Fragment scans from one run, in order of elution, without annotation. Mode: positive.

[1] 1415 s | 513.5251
  256.2405;0.537
  257.2256;1.000
  258.2125;0.525

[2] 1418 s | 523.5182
  104.1067;0.321
  184.0732;1.000
  506.3595;0.119

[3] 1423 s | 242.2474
  88.1099;0.100
  100.0602;0.071
  102.1078;0.080
  115.9379;0.062
  121.1236;0.088
  127.1252;0.065
  142.1895;0.100
  154.0701;0.120
  171.1408;0.073
  176.1367;0.141
  179.1690;0.058
  182.0863;0.190
  184.1698;0.097
  200.1767;0.067
  206.0810;0.135
  207.2474;0.278
  224.2107;0.659
  225.1735;1.000

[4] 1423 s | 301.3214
  133.0190;0.259
  135.0817;0.056
  185.1645;0.065
  195.0879;0.081
  199.1736;0.044
  201.1899;0.109
  227.1856;0.253
  255.1399;0.097
  256.2886;0.057
  266.2508;0.054
  283.3504;0.264
  284.3040;1.000

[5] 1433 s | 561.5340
  256.2541;0.118
  271.2398;0.073
  289.2749;0.210
  294.3211;0.083
  306.2966;1.000
  420.4036;0.048
  434.4745;0.133
  476.2161;0.045
  503.4028;0.079
  525.5458;0.043
  543.4752;0.165
  544.4847;0.062

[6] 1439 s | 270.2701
  217.2255;0.046
  235.2198;0.257
  252.3059;0.244
  253.2649;1.000

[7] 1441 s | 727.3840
  231.2224;0.076
  359.1466;0.056
  369.0858;0.048
  472.2712;0.091
  611.6176;0.044
  615.4240;0.045
  629.7540;0.098
  642.3748;0.042
  645.6402;0.054
  667.6036;0.076
  668.5639;0.163
  669.4634;1.000
  709.1741;0.048

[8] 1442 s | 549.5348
  184.0270;0.064
  256.3040;0.091
  268.2135;0.451
  282.2509;1.000
  294.2502;0.386
  531.6221;0.098
  532.5194;0.343

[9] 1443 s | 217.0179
  115.0373;0.068
  119.0528;0.200
  121.1376;0.094
  128.9919;0.043
  129.9500;0.051
  133.0620;0.046
  147.0779;0.069
  155.0571;0.479
  155.8327;0.096
  157.0768;1.000
  162.9965;0.061
  173.0530;0.514
  174.2275;0.041
  175.1151;0.132
  189.1350;0.048
  199.1139;0.753

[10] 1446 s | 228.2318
  56.9459;0.090
  57.9642;0.133
  88.1077;0.770
  105.0367;0.158
  111.1166;0.096
  128.1036;0.423
  129.9553;0.159
  154.1912;0.123
  158.0268;0.128
  165.2144;0.090
  170.0570;0.310
  175.2135;0.649
  183.1946;0.116
  184.2185;0.142
  186.0880;0.247
  193.1994;1.000
  210.2039;0.941
  211.0939;0.958

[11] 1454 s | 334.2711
  304.2608;1.000
  334.2710;0.197

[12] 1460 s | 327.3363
  117.0258;0.083
  149.1306;0.068
  174.9926;0.115
  201.1811;0.069
  209.1120;0.093
  215.1516;0.113
  249.1180;0.110
  250.9643;0.806
  253.2561;0.086
  267.1765;0.216
  271.2853;0.085
  282.2448;0.469
  283.1689;0.078
  285.3056;0.089
  295.3099;0.089
  299.2556;0.211
  309.3333;1.000
  310.3095;0.129

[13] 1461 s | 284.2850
  247.2514;0.042
  248.2516;0.542
  249.2433;0.230
  265.3307;0.044
  266.2681;1.000
  267.2765;0.447

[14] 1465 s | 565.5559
  282.3066;0.529
  283.2822;1.000
  284.2677;0.549

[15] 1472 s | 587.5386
  271.1948;0.109
  282.2798;0.363
  289.2889;0.253
  294.2389;0.051
  306.2377;1.000
  419.0653;0.042
  425.3173;0.045
  433.4078;0.061
  446.4215;0.365
  447.1664;0.146
  485.5344;0.053
  489.4015;0.099
  501.4703;0.045
  529.5618;0.056
  543.2957;0.069
  551.4609;0.043
  569.4799;0.414
  570.5897;0.108

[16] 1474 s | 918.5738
  337.0235;0.201
  393.0862;0.321
  469.1175;0.096
  525.1797;0.567
  581.2422;1.000
  637.3047;0.067

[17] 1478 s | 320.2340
  95.9159;0.016
  109.1016;0.023
  240.0103;0.017
  318.2119;0.043
  320.2293;1.000

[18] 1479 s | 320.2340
  109.0718;0.072
  110.1116;0.083
  133.0721;0.061
  152.1495;0.055
  166.2062;0.048
  196.1336;0.116
  222.2137;0.134
  224.2790;0.064
  245.2406;0.211
  260.1371;0.135
  263.2646;0.100
  264.2702;0.252
  274.1368;0.090
  277.1844;0.050
  278.1559;0.050
  285.3049;0.231
  302.2854;1.000
  303.1658;0.314

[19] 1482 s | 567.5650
  267.3062;0.090
  283.2238;1.000
  284.2445;0.968
  286.3492;0.313
  379.3643;0.080
  395.4320;0.089
  457.2404;0.098
  465.4203;0.125
  467.3668;0.093
  477.5084;0.103
  493.4761;0.305
  495.5285;0.511
  505.7249;0.101
  507.5578;0.143
  509.4316;0.180
  521.5485;0.082
  523.6375;0.098
  549.5373;0.915

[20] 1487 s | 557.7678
  295.1965;0.232
  371.1513;0.123
  393.3167;0.127
  411.4013;0.100
  460.3284;0.178
  497.4369;0.293
  498.2653;0.130
  499.3861;0.128
  502.4548;0.104
  512.6600;0.111
  513.4621;0.101
  515.4116;0.429
  521.5128;0.190
  522.5490;0.298
  523.6689;0.150
  539.4500;0.767
  540.4724;1.000
  541.4803;0.244

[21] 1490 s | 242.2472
  113.0609;0.052
  116.0256;0.057
  141.1154;0.044
  172.0869;0.048
  182.2068;0.066
  207.2399;0.287
  224.0836;0.668
  225.2479;1.000

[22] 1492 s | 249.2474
  95.0727;0.132
  122.0372;0.279
  122.9861;0.193
  135.1176;0.212
  136.0385;0.779
  137.0473;0.186
  149.1930;0.158
  150.0849;1.000
  151.0673;0.574
  153.1468;0.116
  164.1584;0.256
  165.1904;0.353
  178.1938;0.339
  179.1389;0.313
  192.2158;0.323
  193.1972;0.360
  207.2209;0.118
  231.1882;0.126

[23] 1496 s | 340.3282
  85.0635;0.309
  130.1566;0.268
  143.1025;0.429
  157.0261;0.351
  180.0900;0.271
  225.1075;0.315
  239.1112;0.275
  244.1802;0.296
  250.1934;0.463
  267.2905;0.919
  278.1519;0.262
  280.2680;0.780
  281.1680;0.349
  297.2353;0.376
  298.3664;1.000
  304.3428;0.266
  323.3642;0.951
  324.1965;0.403

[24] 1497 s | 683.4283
  355.2113;0.076
  369.2488;0.191
  401.2544;0.081
  402.3203;0.541
  429.2987;0.123
  534.4739;0.073
  571.2802;0.079
  585.8370;0.096
  623.5723;0.137
  626.4728;0.064
  627.3778;1.000
  628.1614;0.234
  638.4811;0.078
  639.5319;0.067
  653.1323;0.079
  665.6115;0.213
  666.5873;0.089
  674.7985;0.078

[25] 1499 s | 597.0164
  245.2261;0.147
  263.2368;0.285
  265.2525;0.090
  280.2633;0.227
  282.2791;0.426
  283.2822;0.090
  314.2341;0.081
  314.7351;0.196
  315.2339;0.741
  315.7361;0.130
  346.1898;0.082
  347.1901;0.085
  348.1833;0.322
  348.2177;0.105
  349.2089;0.230
  350.2037;1.000
  366.1996;0.102
  455.1353;0.321

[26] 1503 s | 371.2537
  106.0855;0.063
  116.9684;0.060
  149.0448;0.054
  195.0358;0.375
  266.9987;0.651
  268.2657;0.049
  281.0512;0.090
  285.0095;1.000
  299.0628;0.049
  310.3105;0.060
  355.0698;0.938

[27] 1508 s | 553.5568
  270.2925;0.307
  271.2727;0.562
  272.2778;0.276
  282.3076;0.506
  283.2734;1.000
  284.2794;0.547

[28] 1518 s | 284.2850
  247.1982;0.077
  248.2265;0.278
  249.2002;0.532
  266.1951;0.508
  267.2004;1.000

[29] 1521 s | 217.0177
  110.9856;0.057
  121.1098;0.104
  132.9437;0.476
  147.0635;0.286
  155.0804;0.740
  157.1234;0.566
  173.0968;1.000
  175.0641;0.091
  185.2248;0.187
  199.1608;0.550

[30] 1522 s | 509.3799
  180.9245;0.611
  184.0857;0.141
  228.1291;0.391
  240.1134;0.672
  241.1228;0.151
  282.2960;1.000
  422.4046;0.197
  431.4577;0.151
  435.4311;0.214
  437.3731;0.706
  445.3129;0.150
  449.3734;0.391
  450.4665;0.144
  465.3773;0.193
  473.5075;0.138
  490.8246;0.178
  491.5327;0.904
  492.5207;0.251

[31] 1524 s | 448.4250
  141.1145;0.234
  142.1372;0.194
  220.1703;0.154
  289.1510;0.294
  290.2551;0.449
  308.2610;0.410
  328.3804;0.130
  388.3880;0.261
  390.3653;0.145
  392.2307;0.165
  393.2023;0.158
  403.3488;0.137
  412.3528;0.152
  413.3856;0.194
  430.3732;1.000
  431.3814;0.775
  432.3715;0.762
  439.4096;0.185

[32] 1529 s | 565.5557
  282.3077;0.473
  283.3062;1.000
  284.2845;0.527

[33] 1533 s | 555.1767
  270.3209;0.073
  271.2764;0.163
  272.2986;0.281
  282.2935;0.100
  283.2676;0.448
  284.2821;0.378
  285.2997;0.194
  370.4230;0.099
  414.4203;0.413
  423.4755;0.111
  469.6516;0.071
  495.6756;0.076
  496.6043;0.093
  499.4491;0.111
  521.3564;0.083
  536.5239;0.220
  537.4131;1.000
  538.5958;0.469

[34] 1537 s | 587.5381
  271.3060;0.087
  275.3077;0.095
  282.3099;0.258
  306.3584;0.447
  352.3449;0.095
  370.3150;0.156
  446.2975;0.104
  447.2595;0.316
  457.3988;0.103
  489.4032;0.108
  513.4121;0.163
  530.4522;0.265
  531.2942;0.586
  532.3867;0.141
  543.5838;0.098
  552.6322;0.162
  569.5886;1.000
  570.6724;0.298

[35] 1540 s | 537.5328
  256.2415;0.448
  282.1915;1.000
  477.3938;0.081
  519.4431;0.104
  520.2326;0.119

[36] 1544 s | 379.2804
  123.0629;0.049
  135.0040;0.047
  137.1281;0.053
  155.0200;0.041
  237.1696;0.051
  319.2762;0.135
  320.2443;0.068
  321.2318;0.108
  323.3127;0.055
  325.3800;0.045
  333.4072;0.079
  343.3389;0.113
  351.4343;0.064
  361.3459;1.000
  362.3025;0.162

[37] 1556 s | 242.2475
  82.0443;0.043
  114.0480;0.041
  136.1351;0.070
  155.1466;0.115
  164.1868;0.045
  172.2054;0.044
  183.2130;0.090
  187.1054;0.055
  210.1642;0.042
  224.2158;0.551
  225.2313;1.000

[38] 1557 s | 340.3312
  96.0372;0.043
  97.0306;0.061
  102.1069;0.064
  111.0357;0.043
  130.9666;0.040
  142.1037;0.050
  186.0099;0.041
  200.1665;0.067
  212.2243;0.056
  248.2816;0.104
  252.2274;0.041
  265.2576;0.097
  266.2854;0.316
  284.2974;0.167
  296.3416;0.052
  305.3778;0.094
  322.3754;1.000
  323.3820;0.199

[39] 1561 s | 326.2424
  80.9736;0.078
  88.1057;0.089
  123.1285;0.045
  138.1745;0.048
  238.1140;0.076
  251.0087;0.153
  263.2710;0.082
  267.3311;0.109
  268.3022;0.135
  269.2838;0.079
  280.3512;0.136
  281.3313;0.046
  291.2978;0.044
  308.3539;1.000
  309.2968;0.198
  318.2747;0.066

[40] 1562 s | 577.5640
  247.2028;0.046
  265.2526;0.044
  270.1917;0.072
  282.2346;0.290
  291.3024;0.051
  295.1637;0.084
  296.2583;1.000
  308.2547;0.339
  321.3088;0.051
  360.1402;0.077
  492.0632;0.061
  517.4971;0.119
  519.4299;0.056
  542.6749;0.073
  543.5607;0.051
  559.5325;0.809
  560.6000;0.196
  561.7136;0.061

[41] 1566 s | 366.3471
  109.1004;0.787
  123.1171;0.921
  324.3609;1.000
  336.2665;0.332

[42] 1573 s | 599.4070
  128.9537;0.107
  219.1742;0.742
  220.1775;1.000
  221.1807;0.349
  462.5297;0.042
  567.3048;0.040

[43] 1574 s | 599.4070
  219.1053;0.758
  220.1152;1.000
  221.0997;0.346
  319.2666;0.081
  526.1190;0.055
  581.5709;0.170
  582.4745;0.231

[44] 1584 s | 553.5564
  270.2881;0.479
  271.2548;0.594
  272.3082;0.194
  282.2809;0.479
  283.2607;1.000
  284.2574;0.646
  535.5466;0.112

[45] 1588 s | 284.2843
  164.0993;0.041
  247.2190;0.060
  248.2256;0.455
  249.2390;0.484
  266.2348;0.813
  267.2317;1.000

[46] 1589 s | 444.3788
  153.1504;0.040
  176.9925;0.525
  311.2941;1.000
  385.1078;0.050
  416.8228;0.044

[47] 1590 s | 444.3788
  113.0628;0.054
  176.9808;0.437
  207.1114;0.094
  235.1760;0.079
  292.1484;0.136
  302.2585;0.054
  304.2490;0.114
  311.2980;1.000
  326.2302;0.055
  359.3163;0.085
  381.3925;0.199
  384.4274;0.142
  399.4528;0.220
  400.2772;0.051
  401.2752;0.081
  426.3940;0.445
  427.3389;0.397
  429.1621;0.125

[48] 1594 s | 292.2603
  93.0552;0.223
  95.0855;0.278
  96.0887;0.280
  114.8460;0.198
  128.0643;0.204
  128.9532;1.000
  218.8940;0.224
  278.2619;0.222

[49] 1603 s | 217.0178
  88.9724;0.042
  109.0337;0.191
  110.9258;0.077
  113.9325;0.120
  128.9897;0.894
  133.1669;0.415
  146.9802;0.263
  155.0183;0.146
  157.0313;1.000
  159.0619;0.639
  161.0605;0.382
  173.0756;0.394
  175.1401;0.234
  189.0732;0.111
  199.0171;0.714

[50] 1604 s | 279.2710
  81.1104;0.061
  96.9662;0.058
  109.0765;0.045
  110.9917;0.045
  123.0998;0.051
  135.0487;0.048
  137.0718;0.045
  148.9983;0.141
  151.1531;0.078
  165.1787;0.071
  177.1893;0.107
  191.1749;0.043
  205.0306;0.355
  243.2305;0.042
  244.2290;0.093
  261.2635;1.000
  262.2242;0.188
  263.2632;0.144

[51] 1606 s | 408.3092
  221.2485;0.048
  250.2106;0.115
  266.2337;0.118
  326.3781;0.061
  327.2757;0.173
  348.3731;0.115
  349.3494;0.082
  362.3916;0.104
  363.2723;1.000
  390.3659;0.258
  391.4574;0.160

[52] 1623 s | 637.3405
  165.0313;0.136
  241.0628;0.077
  297.1253;0.114
  353.1880;0.997
  525.2217;0.244
  581.2830;0.997
  637.3420;1.000

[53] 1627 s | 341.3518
  103.9938;0.094
  128.9535;1.000
  159.0969;0.100
  209.0786;0.140
  234.9204;0.119
  271.2838;0.195
  296.2949;0.163
  324.9859;0.868
  325.9867;0.193

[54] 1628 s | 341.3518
  161.1182;0.085
  169.0887;0.083
  182.9800;0.162
  208.9288;0.163
  239.1703;0.327
  255.2880;0.097
  269.1492;0.172
  280.1450;0.113
  281.2884;0.243
  282.3164;0.109
  283.1609;0.145
  295.2624;0.157
  296.3661;0.111
  305.3563;0.085
  323.2546;1.000
  324.3114;0.256
  324.9482;0.281
  326.0265;0.186

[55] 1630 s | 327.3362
  95.0847;0.101
  97.1009;0.156
  98.9838;1.000
  115.8525;0.079
  123.1155;0.076
  133.8525;0.068
  164.9209;0.565
  174.9925;0.171
  197.0754;0.076
  197.2419;0.070
  206.9744;0.097
  243.1745;0.119
  266.9849;0.099
  282.2774;0.161
  285.2982;0.384
  299.3133;0.745
  309.2547;0.122
  310.3124;0.211

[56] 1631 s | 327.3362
  177.0912;0.042
  197.1751;0.042
  243.2438;0.043
  251.0727;0.581
  253.2305;0.070
  255.2953;0.214
  267.2517;0.104
  271.2466;0.076
  281.2639;0.104
  285.3171;0.206
  291.3179;0.083
  292.2279;0.109
  299.3518;0.400
  309.3399;1.000
  310.3560;0.282

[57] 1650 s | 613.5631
  255.1504;0.072
  318.2880;0.043
  355.0046;0.058
  356.1096;0.047
  357.0754;0.116
  419.3188;0.100
  440.4604;0.051
  471.2220;0.049
  493.1896;0.052
  529.1530;0.072
  531.1392;0.052
  532.3084;0.044
  553.4349;0.067
  555.4924;0.078
  567.4621;0.054
  571.4351;0.060
  595.0034;0.081
  596.4519;1.000

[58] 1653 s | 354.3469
  103.0200;0.704
  109.1104;0.052
  175.1373;0.593
  265.1512;0.069
  270.1631;0.041
  282.2610;0.063
  294.3494;0.114
  295.3218;0.092
  336.3440;1.000
  337.3652;0.390

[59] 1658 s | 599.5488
  295.2946;0.200
  319.2219;0.183
  337.1003;0.310
  354.3140;0.211
  417.3565;0.221
  427.3636;0.185
  479.5558;0.208
  486.6757;0.173
  512.2917;0.234
  514.1958;0.271
  515.1716;0.368
  527.6667;0.227
  540.2476;0.226
  541.4855;0.345
  543.4200;0.280
  581.5895;1.000
  582.6522;0.182
  591.5761;0.242

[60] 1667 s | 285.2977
  137.1726;0.042
  185.0899;0.043
  193.2254;0.062
  225.1967;0.080
  250.2705;0.229
  267.3148;0.254
  268.2793;1.000

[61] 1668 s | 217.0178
  108.9467;0.044
  117.0293;0.155
  133.0817;0.097
  155.0771;0.370
  157.0801;1.000
  158.0372;0.109
  161.1332;0.061
  173.1317;0.543
  175.0939;0.108
  199.2082;0.626
  200.0406;0.082

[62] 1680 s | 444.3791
  109.1014;0.314
  120.8496;0.193
  128.9530;0.441
  137.9417;0.187
  241.8362;0.240
  274.9252;0.202
  300.3252;1.000
  311.2943;0.611
  325.3105;0.498
  345.7383;0.228
  426.4293;0.573

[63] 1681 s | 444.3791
  183.2279;0.068
  206.1431;0.090
  252.9208;0.147
  291.2292;0.117
  300.3532;0.442
  311.3692;0.184
  318.2528;0.156
  325.3804;0.207
  381.2934;0.135
  384.2496;0.198
  386.3817;0.300
  388.4541;0.089
  402.2967;0.142
  408.4860;0.069
  426.4762;0.786
  427.2915;1.000
  429.0639;0.496
  436.3986;0.071

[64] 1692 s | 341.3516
  137.0210;0.078
  149.0190;0.064
  170.1381;0.117
  176.0982;0.141
  253.1855;0.066
  257.1620;0.080
  267.0815;0.180
  281.1509;0.184
  283.2134;0.070
  286.1008;0.082
  296.3475;0.100
  297.2026;0.054
  299.3026;0.069
  313.3746;0.208
  314.3525;0.060
  323.3249;1.000
  324.3028;0.151
  325.0740;0.176

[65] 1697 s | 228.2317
  175.1054;0.398
  193.0875;1.000
  193.8108;0.044
  210.0814;0.166
  211.1201;0.985

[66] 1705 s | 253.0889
  59.0366;0.217
  151.0761;0.045
  175.0518;0.071
  193.1249;0.322
  195.0770;0.463
  196.1348;0.060
  197.1693;0.051
  211.1028;0.337
  217.2729;0.121
  218.2678;0.059
  225.2086;0.096
  235.1276;1.000
  236.2002;0.183

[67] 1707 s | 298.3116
  243.2514;0.079
  244.2145;0.255
  263.2919;0.446
  280.2510;0.265
  281.2621;1.000

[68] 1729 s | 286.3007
  68.9939;0.283
  88.0632;0.427
  103.0378;0.420
  105.0669;0.399
  116.9963;0.403
  122.9194;1.000
  128.9854;0.356
  152.1365;0.833
  158.1035;0.328
  184.1073;0.485
  187.1992;0.330
  201.1375;0.348
  211.1662;0.400
  227.0060;0.283
  241.1511;0.226
  245.0659;0.364
  249.3087;0.990
  269.2847;0.807

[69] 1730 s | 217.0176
  105.1180;0.045
  114.0024;0.113
  115.0830;0.056
  129.0843;0.142
  155.2018;0.244
  157.0666;1.000
  158.9623;0.061
  161.1111;0.156
  173.0700;0.609
  176.0287;0.102
  189.2130;0.265
  199.0803;0.849

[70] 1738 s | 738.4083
  184.0731;0.012
  191.1428;0.020
  213.1250;0.111
  548.2731;0.209
  738.4074;1.000

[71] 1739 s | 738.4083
  184.0544;0.055
  213.2160;0.087
  532.2868;0.053
  548.3734;1.000
  549.3506;0.065
  720.2888;0.115
  721.3508;0.043

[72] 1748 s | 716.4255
  184.0230;0.074
  189.1954;0.076
  191.0823;0.074
  207.0919;0.519
  285.1791;0.094
  410.2798;1.000
  433.3033;0.063
  452.2439;0.057
  508.5034;0.113
  548.1113;0.368
  575.6251;0.065
  604.4182;0.130
  656.8033;0.068
  659.1512;0.122
  660.3389;0.077
  697.9268;0.056
  698.6643;0.044
  699.6876;0.133

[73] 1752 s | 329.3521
  98.9839;1.000
  100.0032;0.082
  128.9534;0.224
  139.8456;0.091
  174.9918;0.114
  195.0359;0.286
  209.0493;0.089
  226.8859;0.180
  237.7971;0.081
  255.1210;0.227
  299.3135;0.123
  299.9812;0.078
  301.3324;0.133

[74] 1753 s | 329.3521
  174.9059;0.131
  207.2139;0.078
  209.1404;0.131
  216.9963;0.070
  223.0826;0.097
  226.1623;0.058
  244.0401;0.058
  251.0977;0.312
  253.0100;1.000
  255.1674;0.155
  259.0867;0.067
  264.8297;0.094
  268.3080;0.125
  269.2194;0.218
  273.2206;0.116
  297.2480;0.069
  311.3166;0.609
  312.3611;0.243

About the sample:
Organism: Homo sapiens
MS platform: LTQ Orbitrap Velos
Method: lipidomics, positive mode
Material: Calu-3 2B4 cells
Treatment: MERS-CoV delta35 mutant infection
Time: 7 hours
Dataset: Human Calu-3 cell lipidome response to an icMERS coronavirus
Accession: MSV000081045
